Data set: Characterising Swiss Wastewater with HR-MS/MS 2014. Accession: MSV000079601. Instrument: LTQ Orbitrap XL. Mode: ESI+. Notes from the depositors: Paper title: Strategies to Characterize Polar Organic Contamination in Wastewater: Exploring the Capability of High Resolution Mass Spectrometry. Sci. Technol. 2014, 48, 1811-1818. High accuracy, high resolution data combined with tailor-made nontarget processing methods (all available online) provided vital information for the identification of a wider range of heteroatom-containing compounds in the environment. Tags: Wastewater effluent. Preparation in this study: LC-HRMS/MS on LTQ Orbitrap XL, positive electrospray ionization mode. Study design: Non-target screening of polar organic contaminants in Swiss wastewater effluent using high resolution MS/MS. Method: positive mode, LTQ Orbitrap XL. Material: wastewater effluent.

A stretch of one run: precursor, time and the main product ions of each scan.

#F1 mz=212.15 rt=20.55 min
83.0257 452; 97.8784 528; 122.0283 495; 124.1553 478; 126.0261 407; 142.0450 646; 162.9391 443; 165.9468 492; 166.8052 466; 170.0700 10000; 180.0936 4749; 181.9877 1331; 193.9645 6636; 195.0061 5103; 196.1657 970

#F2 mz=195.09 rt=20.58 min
88.9166 492; 132.9980 857; 162.8419 10000; 176.9834 1782

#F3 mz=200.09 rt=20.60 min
73.9500 668; 87.9662 1033; 98.0380 560; 99.9246 1748; 102.0327 1517; 118.9529 555; 125.1117 911; 126.0841 1678; 126.8499 2471; 129.9689 753; 137.9404 706; 146.8333 465; 154.0394 1270; 155.9685 840; 167.8936 9214; 169.9458 605; 171.9077 8115; 181.9745 10000; 183.0015 3374

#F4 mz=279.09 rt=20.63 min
148.8502 5166; 166.8322 908; 200.9308 10000; 204.2163 731; 204.8067 6655; 219.0066 527; 223.0299 417; 233.0070 663; 246.8655 2195; 261.1759 940

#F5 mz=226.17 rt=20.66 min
141.8331 1176; 166.0309 1171; 169.9830 10000; 179.9361 1310; 181.1265 406; 182.7833 433; 183.9686 9312; 193.9985 1324; 207.9075 2598; 208.9845 1293; 210.9669 470

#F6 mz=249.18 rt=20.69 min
188.8452 702; 191.0465 545; 203.0442 1139; 205.0107 752; 212.9771 474; 231.0101 10000

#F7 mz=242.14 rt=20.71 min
101.8996 1312; 149.0459 422; 157.9972 1445; 163.0834 787; 185.8430 7383; 197.9436 2048; 199.9941 10000; 209.1243 543; 210.0905 5425; 212.1222 451; 223.9373 5952; 226.8664 1013

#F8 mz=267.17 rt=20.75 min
94.8942 1002; 98.8582 1378; 115.9268 1002; 116.9936 1165; 138.9215 1217; 155.0447 1998; 174.1205 1174; 181.0584 1888; 182.0084 2729; 185.1165 1675; 186.0575 1410; 188.9973 1517; 207.1092 2756; 210.9623 8433; 220.9721 6489; 223.1288 1766; 231.0923 3406; 235.0836 6582; 248.7618 2274; 249.2842 7437; 249.8262 1187; 250.9848 10000

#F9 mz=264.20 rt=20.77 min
133.1212 623; 181.0528 535; 183.9741 454; 185.8624 562; 190.1220 717; 191.0241 1833; 199.0751 629; 199.8611 471; 208.1349 853; 217.9573 1837; 219.0636 6641; 222.0483 6821; 229.0371 464; 232.0014 10000; 234.0618 1412; 236.1535 2190; 246.0898 6704; 246.9727 1909; 249.0803 1431; 249.9723 1831

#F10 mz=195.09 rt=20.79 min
88.9813 2620; 96.8892 980; 98.9896 770; 106.9798 1478; 130.8266 794; 132.9555 667; 134.9758 2339; 137.0732 2927; 137.9730 10000; 145.1113 434; 148.9579 4243; 150.9502 439; 159.0531 526; 167.0451 1012; 176.8871 6875; 178.1233 1118

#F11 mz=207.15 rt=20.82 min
72.9277 966; 88.9613 3899; 100.9465 829; 129.1177 510; 131.0135 803; 132.9537 6792; 136.9868 419; 144.9913 3574; 148.9221 562; 150.9161 10000; 162.8118 687; 165.0462 1792; 174.8756 3604; 178.7892 581; 189.0084 2249; 190.8706 411

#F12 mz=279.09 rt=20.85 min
148.8373 5864; 166.9456 1034; 200.9383 9194; 204.7651 10000; 222.9761 729; 232.9559 742; 246.9798 2422; 261.0031 486

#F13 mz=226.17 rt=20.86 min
142.0091 1534; 156.0338 558; 166.9806 818; 169.9505 9141; 184.0708 10000; 194.1091 1309; 208.0558 2347; 209.9455 877; 210.9913 900

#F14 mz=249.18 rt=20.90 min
175.0256 773; 189.0692 1058; 190.9914 786; 202.9285 1488; 205.1042 791; 216.7645 3564; 221.1057 743; 230.9962 10000

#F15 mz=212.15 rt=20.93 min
82.0013 894; 85.9986 428; 134.9268 589; 141.8215 649; 143.1355 559; 159.1208 443; 166.0804 1196; 169.9054 10000; 179.8552 3684; 182.0040 566; 184.0839 704; 193.9138 4080; 195.1123 1633; 196.9709 567

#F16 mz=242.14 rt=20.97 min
134.9104 540; 158.0520 2124; 185.1809 861; 185.9619 6514; 193.8844 1020; 196.0751 757; 200.0318 10000; 210.2259 2527; 211.7763 616; 214.2368 505; 215.1920 430; 224.0245 4658; 225.1357 574

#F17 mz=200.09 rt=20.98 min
72.9245 1500; 73.8769 422; 84.9587 401; 87.9468 2407; 91.0432 1356; 99.8826 424; 100.9045 1017; 116.0000 421; 127.0783 1818; 135.9547 623; 153.9786 1648; 154.9780 6440; 156.0058 568; 166.9871 2194; 167.9303 5542; 171.1995 867; 171.9259 10000; 182.0826 8755; 183.0445 5107

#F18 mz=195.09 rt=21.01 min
88.8908 2539; 135.0132 1439; 137.9923 7461; 139.0583 1119; 148.9258 1865; 151.0754 1525; 152.0649 967; 152.9536 593; 158.9568 667; 165.0935 786; 167.1279 633; 176.8871 10000

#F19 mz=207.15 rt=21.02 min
71.9187 1815; 100.8814 473; 132.8688 6362; 144.0867 404; 144.9538 2795; 146.9539 1598; 150.8926 10000; 160.9463 897; 163.0354 484; 165.0439 848; 174.9200 6035; 179.0362 572; 189.0378 3875; 189.9165 443; 190.8918 825

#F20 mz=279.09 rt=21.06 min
148.8500 6074; 167.0862 568; 200.9214 10000; 204.7936 8423; 222.8522 632; 247.0323 2764; 261.1139 401

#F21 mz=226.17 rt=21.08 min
133.0242 421; 142.0121 1145; 169.9494 9868; 180.9708 840; 183.9504 10000; 193.9916 3235; 207.9604 1122; 209.0283 545; 209.8528 1582

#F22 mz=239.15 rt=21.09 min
90.9956 1685; 95.0771 539; 132.1174 529; 132.8967 1504; 147.0789 1121; 150.9543 2405; 156.9904 728; 166.8757 528; 170.8852 3132; 177.9500 787; 182.1113 8711; 191.0358 514; 191.9465 504; 193.1571 2795; 193.9644 462; 195.0669 2734; 196.9445 559; 207.0336 10000; 208.9767 6714; 211.1058 822; 212.1393 483; 221.0331 7285

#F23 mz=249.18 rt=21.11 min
159.0741 451; 167.0976 447; 173.1169 493; 186.0788 408; 187.0654 563; 189.0277 1259; 191.0145 665; 193.0416 957; 203.0265 1404; 205.1089 533; 206.9633 701; 216.7770 4673; 231.1352 10000

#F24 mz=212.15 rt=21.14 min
126.1271 690; 131.0220 444; 152.9702 754; 155.8367 439; 162.9628 1042; 169.9808 10000; 180.0312 1785; 184.0631 594; 194.0623 2401; 195.0868 1087

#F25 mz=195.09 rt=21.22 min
88.8989 4329; 96.8766 626; 124.8659 602; 133.0978 2045; 136.8773 737; 137.8638 6548; 139.0374 525; 147.8624 406; 149.0767 3481; 150.8846 739; 152.8959 784; 167.0968 1384; 176.9348 10000; 178.0412 508; 180.8079 1465

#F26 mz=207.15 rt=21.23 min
71.9116 901; 88.9207 3340; 90.8935 639; 100.9187 411; 104.9310 450; 116.9958 516; 128.8892 904; 131.0628 508; 132.9675 4883; 144.9697 2971; 146.8967 526; 150.9531 10000; 160.9856 582; 163.1080 446; 165.0480 1094; 170.9717 497; 174.8779 5923; 188.9592 2922; 191.0025 967

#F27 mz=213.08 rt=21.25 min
77.9685 4448; 87.9159 1844; 115.8609 436; 120.0472 1122; 123.0071 1187; 135.0389 1559; 139.0282 693; 140.9231 945; 149.1457 1000; 152.8171 1744; 154.9953 460; 162.8578 529; 168.9985 1927; 170.9844 5654; 180.7883 6680; 184.9259 8032; 193.2180 606; 194.9643 10000

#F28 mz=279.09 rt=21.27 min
148.8353 6514; 200.8757 6826; 204.2185 455; 204.8289 10000; 232.9693 837; 246.9191 3196; 260.9888 704

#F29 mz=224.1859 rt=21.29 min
107.9125 685; 142.0106 2372; 155.8455 748; 169.9146 10000; 176.1276 504; 180.0835 687; 182.0011 535; 184.0425 9839; 194.0312 2208; 208.0186 2057; 209.1287 2035; 210.0853 440; 211.1171 1094

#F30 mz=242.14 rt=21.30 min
121.9544 507; 157.9314 1119; 163.0190 1140; 171.1226 499; 182.0061 654; 182.8630 452; 185.9437 9731; 195.8516 1385; 199.9961 10000; 206.1163 518; 209.9021 4082; 211.9769 2162; 224.0614 6421; 224.9426 537

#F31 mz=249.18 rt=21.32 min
149.1154 432; 173.0116 501; 174.9950 544; 188.9992 652; 190.9467 562; 193.0736 448; 202.9396 1652; 205.0124 936; 207.1926 689; 216.7922 3000; 221.0081 432; 230.9898 10000

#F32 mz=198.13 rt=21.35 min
109.8804 1711; 112.9629 483; 114.0603 3652; 124.0009 3533; 125.9167 418; 127.9133 1080; 141.9932 1252; 147.9599 566; 155.9980 3076; 162.8774 1085; 163.8049 1025; 164.8846 890; 165.8511 6904; 168.0000 439; 169.9579 2708; 180.0325 10000; 180.9296 3137

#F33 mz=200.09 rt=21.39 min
84.8695 1625; 93.1124 534; 101.9565 662; 122.1121 462; 122.9947 847; 125.9378 2998; 126.9357 1038; 136.9781 401; 140.9739 482; 146.8843 793; 154.1243 894; 154.9292 3894; 155.8513 1989; 164.1275 1882; 166.8740 964; 167.9686 10000; 171.9095 7593; 182.0018 7139; 182.9422 2898

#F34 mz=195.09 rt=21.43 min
88.9151 2617; 96.9486 495; 113.1082 506; 114.9574 425; 118.9532 563; 120.9831 641; 127.0467 519; 130.9230 1185; 132.9605 2905; 134.9643 2031; 137.9497 9077; 138.8992 783; 148.9911 689; 150.9152 1837; 162.1275 2323; 177.0366 10000

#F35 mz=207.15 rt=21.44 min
101.0798 406; 106.9629 545; 122.9659 413; 132.9325 4475; 145.0066 2886; 150.9298 10000; 160.8761 403; 174.9055 5220; 178.9724 764; 188.8871 2898

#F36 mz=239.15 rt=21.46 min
78.0413 668; 88.9704 620; 90.9144 1173; 119.0018 551; 123.1157 645; 132.8566 1711; 159.1119 408; 171.0453 2593; 177.1215 1227; 178.9846 1469; 182.0724 10000; 191.1082 447; 193.1178 1271; 195.0599 3640; 197.0066 1881; 206.8112 7808; 208.9746 2686; 220.8868 5078; 222.8714 1676

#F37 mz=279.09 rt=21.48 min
148.8242 10000; 200.9509 8667; 222.8589 794; 233.0274 1292; 246.8913 4370; 261.1046 992

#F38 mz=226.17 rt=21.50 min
142.0628 1527; 148.1296 417; 169.9652 10000; 179.8673 854; 183.9803 8042; 194.1285 1757; 198.1571 662; 208.0481 2021; 209.0977 761; 211.0222 654

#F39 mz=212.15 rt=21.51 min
125.9846 1085; 133.8201 443; 152.9286 513; 156.1153 930; 163.0457 2786; 166.1267 485; 169.9931 10000; 179.9927 2363; 183.8529 840; 194.0686 1934; 195.0213 1409

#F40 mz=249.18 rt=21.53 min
167.0505 407; 189.0233 865; 190.9801 1013; 193.0144 985; 202.9762 1142; 216.8971 3115; 220.9257 448; 231.1153 10000; 234.9719 553

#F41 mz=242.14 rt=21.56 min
106.9096 442; 152.9576 508; 158.0413 1128; 167.9634 528; 172.1112 786; 180.1127 622; 184.0746 954; 185.9029 10000; 198.0907 715; 198.9877 580; 200.0729 9336; 206.9923 586; 209.8803 1545; 224.0225 4556; 225.1221 1227

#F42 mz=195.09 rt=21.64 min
83.0610 505; 88.8639 3259; 118.9453 547; 121.1249 483; 130.9389 1942; 133.0392 3503; 134.8685 664; 136.9418 1263; 138.0106 7886; 151.1211 2593; 165.9906 1061; 177.1011 10000; 177.9504 515

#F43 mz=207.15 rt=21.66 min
71.9288 1455; 88.9636 2507; 133.0320 6978; 145.0695 2803; 146.9462 1416; 150.9588 10000; 161.0939 668; 165.0049 1581; 171.1805 568; 173.9809 479; 179.1803 440; 188.9940 2417

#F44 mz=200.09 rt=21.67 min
73.0339 440; 87.9493 405; 106.9600 403; 111.9477 512; 141.1130 790; 144.0254 2208; 154.0203 2300; 154.8895 2939; 166.0300 854; 167.9114 6318; 169.1716 853; 171.9574 10000; 181.9518 7886; 182.9816 4297; 185.1080 496

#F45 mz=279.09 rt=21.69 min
148.8515 6235; 166.8355 435; 200.8769 6050; 204.7992 10000; 222.8882 851; 232.8891 620; 246.9377 2781; 261.1255 512

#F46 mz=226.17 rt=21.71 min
141.9945 1614; 143.9289 541; 147.9676 789; 148.9782 515; 169.9750 10000; 179.8916 1186; 180.9501 513; 184.0352 5415; 194.0858 2253; 194.9376 690; 207.8567 2311; 210.7534 421

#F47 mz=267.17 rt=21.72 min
138.9628 704; 154.9754 1865; 162.9819 1161; 171.1537 686; 182.0844 978; 190.0786 1742; 198.9561 1642; 204.9214 673; 207.0485 2448; 209.0007 745; 210.8620 7617; 220.9417 2495; 225.0496 3948; 230.8841 1353; 235.0699 9907; 236.9568 676; 239.0242 798; 249.0425 9478; 249.8671 1403; 250.9544 10000; 252.1278 756; 264.8909 1132

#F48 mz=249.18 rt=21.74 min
172.9692 519; 188.8981 679; 193.1281 502; 202.8844 930; 207.1866 669; 216.9741 2407; 231.0373 10000; 232.0025 693

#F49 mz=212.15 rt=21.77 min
74.0227 511; 118.9716 950; 125.9205 449; 129.9039 1053; 137.9164 1157; 154.9851 673; 163.0308 1008; 169.9769 10000; 176.0979 483; 179.9491 7964; 183.9535 1306; 193.9801 4863; 194.9764 2253

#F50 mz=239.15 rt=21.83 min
71.9143 675; 90.8750 3062; 132.9786 897; 136.9893 842; 139.1114 537; 147.0810 590; 157.0732 642; 164.8087 728; 170.8297 1002; 179.0169 594; 180.8458 1119; 182.1300 10000; 192.9560 565; 195.2214 2249; 195.9630 559; 197.1735 679; 207.0266 8604; 208.9940 4690; 211.1942 1689; 221.0985 7485; 223.1046 1554

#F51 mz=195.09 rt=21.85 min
88.9999 826; 132.9220 657; 138.0224 1985; 162.8057 10000; 166.9591 592; 177.0255 1592

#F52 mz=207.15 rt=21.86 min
71.9646 2397; 88.9293 4517; 131.1340 1276; 132.9883 8047; 135.0740 452; 144.9055 4795; 150.8955 10000; 163.0429 546; 165.0138 2084; 174.8392 9873; 179.1740 471; 189.0440 5156

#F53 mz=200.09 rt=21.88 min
104.8628 668; 111.8645 581; 126.1321 2152; 126.9386 693; 129.0000 428; 130.0000 462; 139.1110 698; 143.0000 435; 154.8999 4626; 157.0354 2209; 158.1070 1747; 165.1991 627; 167.0971 1556; 167.8330 6685; 172.0378 10000; 181.9064 5840; 183.1010 2761

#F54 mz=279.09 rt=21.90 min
148.8417 8711; 200.9375 5400; 204.1942 790; 204.8033 10000; 223.0235 730; 233.0307 916; 246.9281 2637; 261.0871 735

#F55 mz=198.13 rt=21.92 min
67.0000 473; 84.8904 3896; 113.9650 7261; 124.9167 754; 126.0456 1631; 135.1667 563; 135.9565 1257; 137.9190 2034; 140.0000 400; 147.8767 887; 152.0394 8525; 153.9515 1273; 155.9167 567; 162.0833 618; 163.0000 477; 165.9356 10000; 170.1257 2141; 180.0422 6304; 180.9533 6631

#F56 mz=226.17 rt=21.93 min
142.0049 1520; 163.1140 598; 166.0884 838; 169.9696 10000; 180.0360 762; 184.0453 5854; 194.0178 816; 208.1069 809; 209.1278 407

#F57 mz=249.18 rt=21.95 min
160.9595 627; 166.9020 431; 174.8770 605; 189.0736 986; 190.9186 650; 203.0163 1903; 216.7933 1860; 221.8376 449; 230.9888 10000

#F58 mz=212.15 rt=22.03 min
99.8604 408; 124.0990 876; 135.1222 670; 141.9338 853; 152.9053 1124; 163.0802 1406; 169.9202 10000; 179.9803 4893; 184.1759 2003; 194.1257 6826; 194.9635 1450

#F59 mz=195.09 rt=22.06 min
88.9190 1274; 130.8930 458; 133.0851 1648; 138.0162 1575; 148.9019 930; 162.1546 693; 162.8057 10000; 167.1388 758; 177.0971 1732

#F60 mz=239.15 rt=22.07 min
90.8666 2435; 122.9195 592; 133.0060 1555; 137.0625 535; 152.9812 517; 154.1593 771; 163.0800 502; 165.2097 502; 165.9884 537; 171.1644 2179; 175.0502 420; 179.0806 1875; 180.9922 827; 182.0548 6846; 192.9582 1555; 195.0083 4016; 197.1055 500; 206.9995 10000; 208.8014 2292; 221.0106 5669; 223.0992 1899

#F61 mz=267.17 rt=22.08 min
98.8954 957; 150.8651 809; 155.0430 2629; 169.0507 1118; 178.8314 820; 182.0991 770; 189.0273 807; 192.8962 1503; 207.1431 1355; 209.1446 1934; 210.9543 5479; 217.0929 1005; 218.9570 774; 220.8710 3259; 222.1458 970; 230.9419 2195; 235.0721 4011; 236.9802 1781; 238.9755 879; 249.0843 9414; 250.7854 10000; 252.0225 1174

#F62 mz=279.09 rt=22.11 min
148.8803 6484; 200.9237 4021; 204.7973 10000; 222.9594 749; 246.9573 3130; 261.1345 792

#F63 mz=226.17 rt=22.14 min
94.9978 533; 141.9255 1617; 153.1465 658; 169.8846 10000; 179.9814 457; 183.9827 5649; 208.0585 3071; 209.1023 1462
